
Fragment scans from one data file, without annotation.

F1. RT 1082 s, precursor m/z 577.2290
x 577.230; I 100 / x 416.180; I 6 / x 415.176; I 21 / x 346.138; I 17 / x 345.137; I 69 / x 313.111; I 26 / x 149.060; I 4
